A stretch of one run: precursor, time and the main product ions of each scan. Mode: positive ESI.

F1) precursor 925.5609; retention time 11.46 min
strong (>30%): 158.9601 226.9521 430.9149 539.2354 682.2717 683.2831 684.2857 923.0298
medium (5-30%): 216.9267 227.9587 242.9266 251.0871 362.9222 369.1181 376.2843 431.9146 445.0681 517.2474 528.2144 540.2509 542.2271 543.2350 544.2410 593.2704 597.2474 598.2596 599.2520 613.7094 685.2863 700.2552 882.4708 890.3225 907.5326 908.5418 922.0090 922.7300

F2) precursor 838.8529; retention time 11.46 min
strong (>30%): 226.9504 702.8643
medium (5-30%): 72.0005 152.9734 158.9630 198.0241 211.1466 227.9547 270.9695 284.3275 294.9320 329.2377 346.7715 351.8829 358.2022 363.9282 391.3587 399.3171 424.0254 430.9074 434.8685 494.5637 497.5616 498.8979 550.3300 556.4543 566.8897 586.4365 634.8787 693.3282 732.2922 770.8620
weak (<5%): 362.9179 567.8930 703.8735 836.5748

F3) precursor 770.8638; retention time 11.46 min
strong (>30%): 226.9489 430.9143 498.9032
medium (5-30%): 158.9597 159.9641 165.0921 196.1074 218.9188 227.9566 262.1987 280.9012 296.3427 331.2597 362.9229 374.9188 384.3930 404.9249 420.1693 430.3524 433.1067 445.1394 484.4804 494.5688 499.9052 566.8928 618.4899 621.4752 632.8148 634.8675 635.8777 702.8502 703.8707 705.4822 711.5590 767.5331 768.7026

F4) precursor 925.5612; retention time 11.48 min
strong (>30%): 597.2482 683.2844 684.2851 925.5485
medium (5-30%): 226.9492 362.9242 416.3515 430.9129 466.3113 494.5648 508.5780 527.1984 539.2411 541.2213 542.2203 555.2346 556.2364 556.8635 570.2570 598.2478 611.7247 628.2592 641.2703 657.2603 682.2753 682.9753 685.2830 691.5483 787.8264 787.8646 849.7758 855.8290 907.5335 908.5408 922.0107 923.5129

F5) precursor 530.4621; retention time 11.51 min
strong (>30%): 226.9491 362.9200
medium (5-30%): 158.9620 159.9613 259.9118 263.1467 282.3102 290.2442 320.8619 349.2699 352.8089 430.9180 463.4222 505.5307 515.4553 522.5338 528.5842

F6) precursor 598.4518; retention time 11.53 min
strong (>30%): 226.9475 362.9220 530.4526 531.4523
medium (5-30%): 123.1120 130.0806 158.9606 227.9495 283.2623 294.9299 296.9284 298.9003 311.2937 345.2493 346.7858 364.9459 430.9162 432.9279 464.5408 492.5415 493.5573 498.2890 500.1123 530.3564 531.5069 532.4729 556.8719 563.3558 566.8823 595.4481 596.3260 596.4560 596.5823 596.6276

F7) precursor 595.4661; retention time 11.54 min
strong (>30%): 530.4513 531.4572
medium (5-30%): 127.0946 132.0768 140.0415 158.9586 163.1234 193.1526 204.1398 226.9494 241.7791 252.8668 254.8792 255.2797 284.2565 287.1666 294.9345 311.2857 340.3517 355.9337 362.9198 378.2630 384.3299 441.2177 456.8298 492.5492 493.4049 494.5704 497.2693 530.5490 576.5058 578.5409 592.3839 592.4979 592.8635 593.4813

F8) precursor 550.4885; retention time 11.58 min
strong (>30%): 109.0988 158.9587 192.1335 226.9483 243.9476 261.0268 315.1726 332.9499 453.5395 464.5287 479.4639 480.4363 497.2821 498.3036 518.3162 543.4039 547.0150 548.3466 548.5110 548.6287

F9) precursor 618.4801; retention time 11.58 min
strong (>30%): 550.4784 551.4830
medium (5-30%): 206.0813 226.9541 232.1683 277.1674 279.2190 280.1910 282.3240 297.8109 304.2618 306.2753 310.3047 341.2194 348.3151 376.2518 377.3120 406.3077 417.9811 430.9032 444.3754 474.3548 475.3846 494.5514 519.3136 549.4570 549.5037 550.4092 552.4749 556.6936 602.5412 614.5198 614.8488 615.5298 616.4918
weak (<5%): 581.3641

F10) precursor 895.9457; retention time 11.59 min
strong (>30%): 494.5650 495.5679
medium (5-30%): 139.1106 158.9662 226.9481 268.9550 301.1781 333.9457 365.1898 371.1657 388.8523 402.3693 402.4127 403.3714 403.4082 428.2985 436.3020 438.4999 496.5786 499.8906 515.2496 516.2474 538.7325 550.4791 558.8607 582.9423 590.9614 624.9831 630.5235 632.3090 659.2770 661.3016 692.8565 883.4938 891.5741 892.5875

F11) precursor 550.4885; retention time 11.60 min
strong (>30%): 226.9438 243.9471 245.9470 276.9548 361.8875 395.2380 413.8804 438.2156 441.2081 446.9544 450.5045 452.4880 452.5186 460.4570 479.4150 480.4342 481.4023 485.3340 493.5435 494.5725 497.2791 506.5243 514.6061 532.4888 533.4731 534.5724 547.4371 547.5178 547.5959 547.8518 548.3262 548.4464 548.5212 548.8449

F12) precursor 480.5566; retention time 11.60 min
strong (>30%): 158.9609 194.1884 223.2241 228.2600 240.2649 242.2837 242.9161 256.3046 268.2987 270.3075 285.3043 318.7403 368.9873 369.4041 371.1583 448.2724 477.4273 478.4239 478.4651 478.5154

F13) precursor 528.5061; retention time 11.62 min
strong (>30%): 226.9494 510.4857 511.4880 525.6030
medium (5-30%): 111.1141 158.9608 160.9674 163.1439 184.8864 256.2686 263.1629 266.2867 284.2954 289.0960 312.3279 354.0925 362.9216 387.3445 389.8477 405.6737 439.7424 463.4007 480.5057 497.4367 505.4056 511.3383 512.4958 514.4551 524.6016 525.3301 525.6625 525.8013 525.8344 526.3186 526.8262

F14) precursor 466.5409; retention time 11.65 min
strong (>30%): 158.9630 159.9642 226.9526 228.2667 272.1800 354.8093 436.2109 464.5157

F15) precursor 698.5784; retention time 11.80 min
strong (>30%): 226.9511 430.9143 596.4575 698.5710
medium (5-30%): 102.0426 158.9627 223.2817 238.1481 248.1977 276.1584 304.2626 311.2811 362.9232 390.3328 430.2845 457.3723 469.3169 484.3801 498.8938 500.4173 516.3936 542.2322 566.8964 568.4216 569.4376 573.4677 578.4546 585.4616 597.4661 630.4753 632.5264 634.8760 664.9587 667.5120 680.5547 695.6223

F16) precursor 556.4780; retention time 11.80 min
strong (>30%): 556.4706
medium (5-30%): 158.9592 162.0886 163.1140 220.9472 226.9669 264.2693 274.9360 284.9931 307.1511 313.1732 420.8878 430.9111 494.5617 523.4280 553.3846 553.4502 554.3658 554.4576 554.5194 554.5840 554.8619
weak (<5%): 352.9081

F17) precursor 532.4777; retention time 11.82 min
strong (>30%): 532.4731
medium (5-30%): 226.9529 352.3596 398.3673 530.4556
weak (<5%): 158.9595 182.9392 190.9644 219.1091 228.9576 231.0132 235.8697 260.2353 262.2524 262.9459 263.1266 274.2482 288.0134 295.0138 334.3415 362.0579 362.9371 379.9100 380.3446 398.4221 399.2886 430.3890 497.3215 516.4906 517.5052 527.0118 529.3355 529.5508 530.3837 530.5281 530.8569

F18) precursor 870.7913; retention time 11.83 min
strong (>30%): 226.9516 430.9151
medium (5-30%): 158.9614 159.0027 228.9516 246.1151 292.9696 301.2197 305.2477 318.2002 320.2165 321.1432 322.8790 340.2780 362.9247 363.9350 365.1245 389.2661 431.9128 433.3547 445.2360 462.8611 466.4995 488.8181 494.5688 498.9007 566.8906 604.0734 616.4817 703.8580 770.8372 771.8798 855.8267 867.5729 868.5817 868.6848

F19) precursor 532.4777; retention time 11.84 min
strong (>30%): 532.4711
medium (5-30%): 158.9619 226.9518 398.3658 463.3988 516.5005 530.4579
weak (<5%): 172.2136 177.1327 226.9942 227.9578 235.0929 252.2596 301.1740 306.3288 340.3574 352.2578 366.2800 400.3734 430.9136 453.7661 489.4831 494.5801 499.4611 511.4985 529.4827 529.5497 530.5427

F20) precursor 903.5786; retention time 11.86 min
strong (>30%): 515.2417 519.2329 520.2441 575.2629 576.2655 606.2819 661.2986 662.3058
medium (5-30%): 226.9503 362.9210 430.9120 459.2151 460.2220 473.2261 487.2454 492.2493 516.2436 521.2469 522.2521 533.2511 547.2700 548.2738 591.2598 593.2766 607.2820 634.8735 635.2821 660.2900 663.3024 702.8624 703.3459 770.8447 885.5479 886.5549 887.5692 901.5456

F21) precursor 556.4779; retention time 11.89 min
strong (>30%): 125.0453 216.9162 226.9534 277.1768 282.8153 350.9345 352.8958 353.9387 355.2767 420.8745 443.8964 457.9407 503.8626 508.5736 514.3307 516.9974 525.3901 540.5116 552.7455 553.2556 553.4493 553.6115 554.3649 554.4204 554.4501 554.5804 554.8625 554.9470

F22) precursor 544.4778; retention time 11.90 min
strong (>30%): 184.8824 226.9530 239.2510 241.2068 256.2682 259.0204 260.2070 300.2955 379.2430 409.1122 445.2729 477.4256 498.4578 524.4964 528.5061 535.3690 541.5671 542.3455 542.4381 542.5107

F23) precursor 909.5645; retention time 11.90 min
strong (>30%): 905.5635 906.5707
medium (5-30%): 158.9621 226.9507 294.9423 301.1772 362.9216 461.2244 489.2536 494.2551 494.5638 495.5697 506.2145 516.2398 520.2398 521.2452 522.2440 532.2538 548.2635 549.2754 550.2667 576.2646 577.2730 592.2780 606.2770 607.2877 608.2919 662.2983 663.3004 664.3031 702.8567 770.8495 887.5681 888.5530 904.5624 907.5740

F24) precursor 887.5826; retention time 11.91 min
strong (>30%): 575.2633 827.5459 828.5499
medium (5-30%): 158.9602 226.9499 331.2954 459.2101 466.5318 473.2300 474.2368 487.2437 488.2590 495.5757 508.5604 515.2391 516.2394 519.2742 520.2295 533.2498 534.2556 547.2763 556.4722 558.2202 560.3996 576.2623 591.2535 592.2642 593.2698 706.8351 809.5392 811.5269 829.5470 856.5416 870.5565 883.7398 885.5511

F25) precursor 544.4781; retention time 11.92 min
strong (>30%): 78.9763 169.0253 178.9882 183.1717 189.1432 238.2496 240.2626 256.2609 257.2592 258.2395 266.2879 270.2357 367.8033 385.1811 488.4789 506.5515 509.4990 524.5060 531.5123 535.0745 542.4243 542.5076 542.5586
medium (5-30%): 273.2658 286.2695 525.4976

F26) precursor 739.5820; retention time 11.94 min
strong (>30%): 739.5712
medium (5-30%): 197.0772 609.4332 610.4387
weak (<5%): 213.0715 226.9485 241.1029 243.0824 301.1242 302.1290 315.1408 329.1576 343.1701 362.9267 371.2020 385.2198 413.2558 427.2673 441.2794 442.2853 455.2941 469.3112 483.3266 497.3459 511.3626 525.3757 526.3833 539.3935 567.4224 577.4114 597.4356 611.4390 721.5561 722.5624 737.4832 737.5513

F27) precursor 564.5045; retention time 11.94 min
strong (>30%): 564.4967
medium (5-30%): 158.9612 192.1863 221.1305 226.9508 249.1924 294.9405 362.9259 430.9114 431.9156 466.5332 496.3555 497.4118 562.3788 562.5835
weak (<5%): 146.1175 156.9827 205.9588 213.9679 268.3030 282.2777 296.2542 330.8510 363.7841 431.0595 506.5754 529.5060 561.4415 562.4525 562.8726

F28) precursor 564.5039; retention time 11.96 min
strong (>30%): 158.9620 226.9507 362.9238 430.9149 495.4070
medium (5-30%): 228.9677 229.2564 243.1990 294.9357 296.3427 305.2277 407.0262 420.8834 431.9084 466.5341 492.5450 496.3972 498.8981 500.8879 517.3922 518.3977 519.2591 533.3179 548.5150 561.3997 561.4741 562.3524 562.4596 562.5995 562.8498

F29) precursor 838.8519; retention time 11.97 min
strong (>30%): 226.9499 430.9088 566.8836
medium (5-30%): 118.1198 158.9654 169.9272 197.0310 213.0655 227.9560 228.9638 294.9397 295.0831 297.2479 301.1776 321.0014 329.2087 362.9277 389.2745 431.9020 469.0999 496.5630 498.9015 532.5689 547.1639 564.4966 565.5006 567.2675 586.3766 615.8066 634.8633 634.9141 702.8679 703.8533 704.8672 772.8578 784.7277

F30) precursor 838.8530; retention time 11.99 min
strong (>30%): 226.9500
medium (5-30%): 158.9639 161.0964 190.9105 198.9635 294.9395 301.1763 362.9197 364.9366 384.3345 430.9210 437.1423 498.8979 564.4894 565.4960 566.8912 575.2358 634.8748 702.8615 704.8799 770.8380
weak (<5%): 175.9551 217.0146 228.9526 310.8520 382.2848 431.9559 485.3965 565.9505 566.4857 573.1564 574.7872 635.8892 673.5042 775.5551 835.5327

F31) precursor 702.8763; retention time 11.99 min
strong (>30%): 158.9630 226.9518 430.9128 564.4947
medium (5-30%): 135.0975 221.2218 227.9569 228.9553 244.1622 294.9327 297.9897 337.3224 358.8919 362.9240 362.9615 425.3174 430.9915 432.9647 463.3112 466.9643 495.4118 495.5623 496.9491 498.9005 500.2690 504.3329 518.3752 545.4399 564.5734 565.4995 566.8903 567.4952 584.8662 634.8741 657.5203 699.9580

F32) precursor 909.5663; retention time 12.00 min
strong (>30%): 226.9480 521.2488 608.2896 905.5657 906.5716
medium (5-30%): 158.9619 227.9583 294.9388 301.1625 362.9234 430.9080 461.2315 493.2493 494.5677 498.9058 506.2314 507.2295 516.2355 520.2399 522.2556 523.2524 534.2550 550.2794 566.8806 576.2617 577.2670 594.2697 607.2803 609.2969 637.2875 661.2895 662.3088 663.3033 706.3601 770.8599 909.5549

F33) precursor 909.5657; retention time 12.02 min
strong (>30%): 226.9485 905.5699 906.5714
medium (5-30%): 158.9620 294.9374 362.9229 413.9539 430.9111 461.2366 488.2505 494.2514 494.5664 495.4016 498.9039 506.2351 520.2438 521.2523 522.2446 523.5947 549.2800 566.8849 576.2682 594.2764 606.2801 607.2857 608.2849 609.2945 634.8795 663.3083 664.3279 702.8609 703.8768 770.8536 888.5569 904.5724 907.5663

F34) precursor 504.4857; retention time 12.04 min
strong (>30%): 133.0958 184.8901 185.8856 249.0911 252.8749 256.2984 262.2472 270.3273 287.9666 302.9677 320.8619 338.2949 370.2005 371.1654 430.8968 501.3431 501.5199 502.3298 502.4876

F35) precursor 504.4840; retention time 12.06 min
strong (>30%): 107.0833 158.9537 184.8946 226.9572 256.3003 263.1212 270.3108 284.3140 287.1502 294.9464 320.8653 347.7878 352.3422 354.3551 370.8677 437.1433 437.2379 460.4366 501.3367 502.3318 502.4818

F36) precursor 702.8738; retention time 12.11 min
strong (>30%): 158.9633 226.9507 362.9222 430.9124 498.8975
medium (5-30%): 148.0684 154.0740 227.9494 228.9526 279.1903 296.9885 299.1224 332.2254 352.8932 382.2203 431.9188 432.9139 437.1858 449.3464 452.5248 459.3588 461.2898 466.5320 532.4633 533.4692 559.4656 564.5026 566.8868 632.5220 633.5787 634.8744 699.4977 699.5662 699.6076 700.5792 700.6774

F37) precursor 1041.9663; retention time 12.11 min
strong (>30%): 532.4698 533.4716
medium (5-30%): 226.9509 294.9328 362.9242 430.9146 534.4697
weak (<5%): 90.9762 158.9631 161.0188 286.1574 363.9309 365.1915 431.9157 443.1573 475.2653 494.5690 495.5633 516.4714 527.8233 532.5815 534.4267 535.4802 536.6152 548.3357 548.9838 559.8376 563.2761 566.8939 573.4937 621.2595 642.1294 702.8690 770.8638 906.8049 1028.6416

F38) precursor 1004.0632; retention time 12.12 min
strong (>30%): 494.5666 495.5687
medium (5-30%): 158.9625 226.9512 430.9126 467.5295 495.4049 496.4069 496.5752 498.9027 532.4705
weak (<5%): 216.9217 252.0605 294.9393 362.9276 425.8612 433.3613 449.3506 491.5395 494.4774 496.9601 497.3837 497.4196 499.9100 533.4738 534.4809 634.8796 702.8834 752.7911 774.4613 824.5149 868.7869 869.6202 900.7439 917.3427 1004.0537

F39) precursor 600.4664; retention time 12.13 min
strong (>30%): 532.4677 533.4752
medium (5-30%): 362.9257 534.4771
weak (<5%): 140.1028 158.9647 199.9926 226.9558 228.9619 256.9623 277.1710 282.2607 282.8965 294.9278 341.3044 348.2672 430.9062 430.9476 438.7797 466.3929 490.4485 495.5794 508.8939 530.8484 532.3170 532.4015 532.6017 532.6935 533.2595 534.2336 537.4772 566.8889 574.4942 587.0927 597.6275 598.3914

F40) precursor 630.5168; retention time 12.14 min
strong (>30%): 138.0563 158.9620 226.9490 332.2876 362.9304 402.3373 416.3595 430.9158 527.8947 532.4677 564.4989 627.5063 628.5267
medium (5-30%): 122.0933 150.0618 205.0798 227.9691 235.1257 279.2060 291.8851 304.2586 306.2965 333.2881 404.3093 405.3258 430.9724 448.3221 462.3539 478.9983 479.2814 495.4159 514.4000 516.3927 548.3519 565.4891 628.6264

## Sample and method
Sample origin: Cyanobacteria
MS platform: maXis
Preparation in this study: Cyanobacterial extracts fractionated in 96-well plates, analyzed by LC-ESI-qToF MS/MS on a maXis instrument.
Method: LC-ESI-qToF MS/MS, maXis
Dataset: Cyanobacteria
